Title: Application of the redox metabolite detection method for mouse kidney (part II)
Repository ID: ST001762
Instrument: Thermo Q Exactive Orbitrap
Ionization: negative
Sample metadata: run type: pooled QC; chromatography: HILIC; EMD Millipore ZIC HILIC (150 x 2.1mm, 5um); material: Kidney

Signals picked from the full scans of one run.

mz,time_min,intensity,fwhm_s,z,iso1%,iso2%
482.996,11.35,1.7e5,15,-,-,-
289.068,11.35,1.2e5,11,-,-,-
297.070,11.37,2.1e5,12,-,-,-
149.009,11.37,2.1e5,17,-,-,-
667.149,11.37,1.3e5,10,1,34,-
212.037,11.37,1.2e5,13,-,-,-
517.155,11.37,1.1e5,10,-,-,-
367.052,11.37,9.7e4,28,-,-,-
449.082,11.37,9.4e4,13,-,-,-
378.188,11.37,8.4e4,12,-,-,-
239.996,11.37,8.1e4,12,-,-,-
413.033,11.37,8.0e4,26,-,-,-
535.585,11.39,1.5e5,14,-,-,-
242.056,11.40,1.2e5,13,-,-,-
210.034,11.40,1.0e5,43,-,-,-
344.159,11.42,3.8e5,15,1,17,-
368.059,11.42,3.5e5,13,-,-,-
242.063,11.44,9.5e5,17,1,22,-
263.041,11.44,8.4e5,19,1,8,-
535.084,11.44,4.3e5,13,1,22,-
339.037,11.44,2.9e5,18,1,8,-
483.126,11.44,2.5e5,12,1,15,-
101.024,11.44,2.1e5,181,-,-,-
632.100,11.44,1.3e5,16,1,32,10
128.035,11.47,3.4e5,24,-,-,-
361.019,11.47,1.9e5,20,-,-,-
261.073,11.47,1.9e5,12,-,-,-
304.079,11.47,1.7e5,11,1,4,-
102.056,11.47,1.3e5,24,-,-,-
241.046,11.47,7.9e4,6,-,-,-
285.023,11.49,1.8e5,18,-,-,-
290.099,11.51,3.7e5,12,1,7,-
166.054,11.51,1.6e5,41,-,-,-
407.065,11.51,1.2e5,12,-,-,-
348.105,11.51,9.7e4,12,-,-,-
122.036,11.51,8.0e4,54,-,-,-
205.035,11.55,5.4e5,26,-,-,-
394.965,11.55,2.2e5,4,-,-,-
403.113,11.55,1.5e5,16,1,23,-
331.070,11.55,1.1e5,12,-,-,-
